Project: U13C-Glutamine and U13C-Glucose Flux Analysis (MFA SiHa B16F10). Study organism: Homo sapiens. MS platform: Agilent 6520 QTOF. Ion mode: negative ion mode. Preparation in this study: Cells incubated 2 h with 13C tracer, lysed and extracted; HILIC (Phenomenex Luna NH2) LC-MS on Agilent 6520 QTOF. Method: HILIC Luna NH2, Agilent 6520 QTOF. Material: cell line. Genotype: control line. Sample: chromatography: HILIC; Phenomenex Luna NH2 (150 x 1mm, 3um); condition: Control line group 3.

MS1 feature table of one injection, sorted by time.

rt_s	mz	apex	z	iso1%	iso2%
1496	390.964	1.2e3	-	-	-
1496	196.995	1.2e3	-	-	-
1497	319.888	2.2e3	-	-	-
1497	838.744	2.0e3	-	-	-
1499	330.849	1.7e3	-	-	-
1499	307.079	1.2e3	-	-	-
1500	350.911	1.4e3	-	-	-
1500	672.754	1.3e3	-	-	-
1500	545.848	1.1e3	-	-	-
1500	512.799	1.0e3	-	-	-
1500	484.880	9.8e2	-	-	-
1501	551.814	1.8e3	-	-	-
1501	177.039	1.4e3	-	-	-
1502	264.008	1.4e3	-	-	-
1502	538.805	1.3e3	-	-	-
1502	252.922	1.2e3	-	-	-
1502	555.812	1.1e3	-	-	-
1502	408.827	1.0e3	-	-	-
1503	374.853	2.1e3	-	-	-
1503	295.889	2.0e3	-	-	-
1503	320.886	1.6e3	-	-	-
1503	434.843	9.8e2	-	-	-
1504	348.859	1.4e3	-	-	-
1504	157.946	1.1e3	-	-	-
1505	804.768	1.5e3	-	-	-
1505	498.846	1.0e3	-	-	-
1506	516.823	1.8e3	-	-	-
1508	176.929	2.6e3	-	-	-
1508	355.856	1.1e3	-	-	-
1509	735.770	1.7e3	-	-	-
1509	175.957	1.6e3	-	-	-
1509	198.956	1.2e3	-	-	-
1509	417.867	1.1e3	-	-	-
1509	350.910	1.1e3	-	-	-
1509	313.896	9.8e2	-	-	-
1510	254.953	1.6e3	-	-	-
1510	736.768	1.3e3	-	-	-
1510	408.842	1.0e3	-	-	-
1511	270.932	1.3e3	-	-	-
1511	196.990	1.0e3	-	-	-
1512	658.791	2.7e3	-	-	-
1512	595.806	2.4e3	-	-	-
1512	157.123	9.8e2	-	-	-
1513	208.069	1.3e3	-	-	-
1513	648.810	1.1e3	-	-	-
1513	484.875	9.8e2	-	-	-
1514	275.107	1.4e3	-	-	-
1514	285.095	1.3e3	-	-	-
1514	330.995	1.2e3	-	-	-
1514	562.827	1.1e3	-	-	-
1514	654.757	1.0e3	-	-	-
1515	254.906	3.4e3	-	-	-
1515	741.760	1.1e3	-	-	-
1516	543.851	1.2e3	-	-	-
1517	348.862	1.2e3	-	-	-
1517	512.793	1.1e3	-	-	-
1518	313.900	1.0e3	-	-	-
1519	254.955	1.5e3	-	-	-
1519	276.925	1.4e3	-	-	-
1519	345.014	1.3e3	-	-	-
1519	503.836	1.2e3	-	-	-
1521	332.886	2.0e3	-	-	-
1521	362.896	1.2e3	-	-	-
1523	382.903	1.2e3	-	-	-
1525	195.905	1.3e3	-	-	-
1526	516.817	1.8e3	-	-	-
1526	252.922	1.0e3	-	-	-
1526	449.289	1.0e3	-	-	-
1527	551.815	2.0e3	-	-	-
1528	317.889	1.7e3	-	-	-
1528	270.931	1.2e3	-	-	-
1529	253.021	2.5e3	-	-	-
1532	254.956	1.6e3	-	-	-
1532	623.825	1.4e3	-	-	-
1532	562.834	1.0e3	-	-	-
1533	438.878	1.0e3	-	-	-
1535	604.816	1.4e3	-	-	-
1535	839.745	1.4e3	-	-	-
1536	340.895	2.0e3	-	-	-
1536	786.760	1.8e3	-	-	-
1536	175.959	1.3e3	-	-	-
1536	350.914	1.0e3	-	-	-
1537	314.879	3.0e3	-	-	-
1537	503.839	1.0e3	-	-	-
1538	640.782	2.4e3	-	-	-
1538	491.805	1.7e3	-	-	-
1538	736.763	1.1e3	-	-	-
1538	865.739	1.1e3	-	-	-
1538	285.092	9.7e2	-	-	-
1539	516.816	2.0e3	-	-	-
1539	332.883	1.9e3	-	-	-
1539	604.811	1.5e3	1	58	48
1539	313.899	1.2e3	-	-	-
1539	673.777	9.9e2	-	-	-
1540	355.857	1.0e3	-	-	-
1540	434.834	1.0e3	-	-	-
1541	176.933	2.2e3	-	-	-
1541	358.880	2.1e3	-	-	-
1541	654.754	1.4e3	-	-	-
1542	674.791	1.5e3	-	-	-
1542	787.757	1.0e3	-	-	-
1542	176.977	1.0e3	-	-	-
1543	698.756	1.4e3	-	-	-
1543	348.860	1.1e3	-	-	-
1544	498.847	1.0e3	-	-	-
1545	733.770	1.3e3	-	-	-
1545	330.851	1.2e3	-	-	-
1545	508.811	9.8e2	-	-	-
1545	611.788	9.7e2	-	-	-
1546	717.761	1.2e3	-	-	-
1546	195.907	1.1e3	-	-	-
1546	562.832	1.0e3	-	-	-
1546	177.035	1.0e3	-	-	-
1547	434.971	1.4e3	-	-	-
1547	641.783	1.0e3	-	-	-
1548	392.851	1.9e3	-	-	-
1548	362.897	1.3e3	-	-	-
1548	820.736	9.9e2	-	-	-
1549	254.957	1.5e3	-	-	-
1549	373.865	1.2e3	-	-	-
1549	198.957	1.1e3	-	-	-
1550	175.957	1.5e3	-	-	-
1550	562.823	1.2e3	-	-	-
1551	216.916	1.0e3	-	-	-
1552	174.059	2.1e3	-	-	-
1552	555.814	1.1e3	-	-	-
1552	890.729	9.8e2	-	-	-
1553	699.800	1.7e3	-	-	-
1553	295.891	1.7e3	-	-	-
1554	275.109	1.5e3	-	-	-
1554	350.910	1.3e3	-	-	-
1554	777.768	1.2e3	-	-	-
1555	176.929	2.3e3	-	-	-
1555	422.860	1.3e3	-	-	-
1555	235.919	1.1e3	-	-	-
1555	348.858	1.1e3	-	-	-
1556	285.097	1.2e3	-	-	-
1557	276.925	1.4e3	-	-	-
1558	655.794	3.1e3	-	-	-
1559	598.821	1.7e3	-	-	-
1559	733.775	1.2e3	-	-	-
1559	438.879	1.2e3	-	-	-
1560	492.801	1.8e3	1	40	-
1561	595.796	2.5e3	-	-	-
1561	332.885	2.2e3	-	-	-
1561	654.758	1.0e3	-	-	-
1562	554.817	2.7e3	-	-	-
1562	478.837	2.3e3	-	-	-
1562	198.954	1.4e3	-	-	-
1563	597.820	2.0e3	-	-	-
1563	812.748	1.4e3	-	-	-
1563	785.763	9.9e2	-	-	-
1564	196.908	3.1e3	-	-	-
1564	516.818	1.7e3	-	-	-
1564	254.952	1.6e3	-	-	-
1564	264.007	1.2e3	-	-	-
1564	196.993	1.1e3	-	-	-
1564	252.921	1.0e3	-	-	-
1565	942.718	1.2e3	-	-	-
1565	443.870	1.2e3	1	41	-
1566	613.785	1.7e3	-	-	-
1566	330.848	1.2e3	-	-	-
1567	516.811	2.1e3	-	-	-
1567	175.958	1.4e3	-	-	-
1567	270.934	1.0e3	-	-	-
1568	614.784	1.8e3	-	-	-
1568	837.747	1.2e3	-	-	-
1568	265.004	1.0e3	-	-	-
1569	332.886	2.1e3	-	-	-
1569	150.938	1.2e3	-	-	-
1569	508.813	1.0e3	-	-	-
1569	390.966	1.0e3	-	-	-
1569	355.855	9.8e2	-	-	-
1570	195.906	1.3e3	-	-	-
1570	422.864	1.1e3	-	-	-
1570	680.792	1.0e3	-	-	-
1571	648.806	1.1e3	-	-	-
1572	612.786	3.4e3	-	-	-
1572	253.022	2.2e3	-	-	-
1572	345.013	1.3e3	-	-	-
1572	543.847	1.1e3	-	-	-
1572	408.823	9.8e2	-	-	-
1573	177.040	1.7e3	-	-	-
1573	438.882	1.2e3	-	-	-
1574	285.094	1.4e3	-	-	-
1575	174.059	1.7e3	-	-	-
1576	434.831	9.9e2	-	-	-
1577	452.821	1.7e3	1	33	-
1577	498.842	1.1e3	-	-	-
1578	270.884	2.4e3	-	-	-
1578	285.049	1.6e3	-	-	-
1578	559.809	1.6e3	-	-	-
1578	562.829	1.3e3	-	-	-
1578	654.759	1.0e3	-	-	-
1578	943.715	1.0e3	-	-	-
1579	672.753	1.4e3	-	-	-
1579	175.956	1.3e3	-	-	-
1580	176.932	2.3e3	-	-	-
1580	674.796	1.5e3	-	-	-
1580	330.901	1.2e3	-	-	-
